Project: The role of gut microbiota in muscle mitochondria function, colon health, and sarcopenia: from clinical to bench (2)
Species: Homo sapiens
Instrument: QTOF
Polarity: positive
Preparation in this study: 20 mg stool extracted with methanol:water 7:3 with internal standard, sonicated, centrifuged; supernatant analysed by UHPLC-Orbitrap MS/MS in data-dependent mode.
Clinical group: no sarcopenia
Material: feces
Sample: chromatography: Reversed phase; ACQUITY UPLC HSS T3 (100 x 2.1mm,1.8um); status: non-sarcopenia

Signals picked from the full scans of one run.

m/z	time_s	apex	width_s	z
73.066	77	3.7e2	3	-
192.018	77	3.7e2	2	-
56.966	78	6.1e2	8	-
112.991	78	5.6e2	4	-
282.022	78	3.9e2	2	-
91.039	78	3.6e2	2	-
264.110	78	3.4e2	3	-
95.026	78	9.2e2	4	-
271.046	78	6.2e2	3	-
233.087	78	6.0e2	3	-
152.057	78	6.0e2	5	-
131.001	78	5.6e2	4	-
82.981	78	4.9e2	4	-
287.013	78	4.2e2	2	-
254.161	78	4.0e2	5	-
234.086	78	3.3e2	3	-
73.028	78	3.0e2	2	-
74.060	79	9.0e2	3	-
115.075	79	5.5e2	5	-
204.102	79	4.8e2	7	-
203.140	80	6.2e2	4	-
178.986	80	4.1e2	21	-
182.117	80	2.9e2	3	-
212.101	80	5.4e2	8	-
91.015	80	4.7e2	30	-
195.076	80	4.6e2	4	-
240.134	81	7.1e2	3	-
198.087	81	3.9e2	4	-
177.948	81	5.2e2	135	-
258.992	81	3.9e2	5	-
208.133	82	4.0e2	16	-
193.097	82	3.3e2	3	-
230.102	82	8.5e2	4	-
128.951	82	3.8e2	8	-
160.097	82	3.0e2	2	-
159.971	82	2.6e2	3	-
194.962	83	3.0e2	5	-
229.118	83	3.5e2	4	-
241.113	83	2.8e2	5	-
150.092	84	4.3e2	14	-
136.039	84	3.2e2	4	-
80.050	84	3.0e2	3	-
74.932	84	2.8e2	5	-
141.066	84	2.7e2	4	-
181.026	84	5.6e2	4	-
300.146	84	4.6e2	11	-
114.092	85	3.8e2	9	-
166.134	85	3.5e2	8	-
86.061	85	1.0e3	6	-
114.067	85	7.4e2	12	-
111.044	85	5.2e2	11	-
182.091	85	4.7e2	4	-
160.108	85	4.1e2	4	-
126.022	86	5.4e2	39	-
209.129	86	3.2e2	5	-
145.051	86	3.1e2	7	-
217.155	87	9.2e2	8	-
70.943	87	2.6e2	7	-
311.073	87	4.2e2	4	-
132.077	87	4.1e2	8	-
140.081	87	3.6e2	5	-
262.165	87	3.1e2	2	-
411.134	87	2.5e2	3	-
244.129	88	2.8e2	2	-
95.061	88	3.6e2	4	-
289.939	88	3.5e2	13	-
182.068	89	4.3e2	5	-
166.087	89	4.2e2	13	-
152.057	90	5.5e2	4	-
112.076	90	3.6e2	6	-
151.096	90	3.4e2	5	-
331.950	90	2.6e2	5	-
308.121	90	6.9e2	7	-
70.065	90	6.5e2	16	-
226.118	90	5.6e2	4	-
104.993	90	4.2e2	12	-
189.110	91	2.8e2	5	-
248.094	91	2.9e2	2	-
174.051	92	3.8e2	3	-
330.609	92	1.0e3	5	-
322.118	92	7.4e2	4	1
273.144	92	6.0e2	6	-
246.996	92	5.1e2	4	-
271.129	93	5.7e2	6	-
71.953	93	5.5e2	33	-
283.983	93	3.6e2	3	-
205.969	93	6.8e2	5	-
805.291	93	3.0e2	4	-
638.284	94	5.3e2	5	-
358.133	94	3.5e2	3	-
136.924	94	3.6e2	8	-
363.089	95	8.6e2	5	-
159.993	95	3.7e2	26	-
200.023	95	3.1e2	13	-
194.117	96	6.3e2	13	-
78.023	96	3.2e2	14	-
243.085	96	3.2e2	3	-
148.039	96	3.9e2	7	-
192.065	96	3.7e2	3	-
143.019	97	5.6e2	63	-
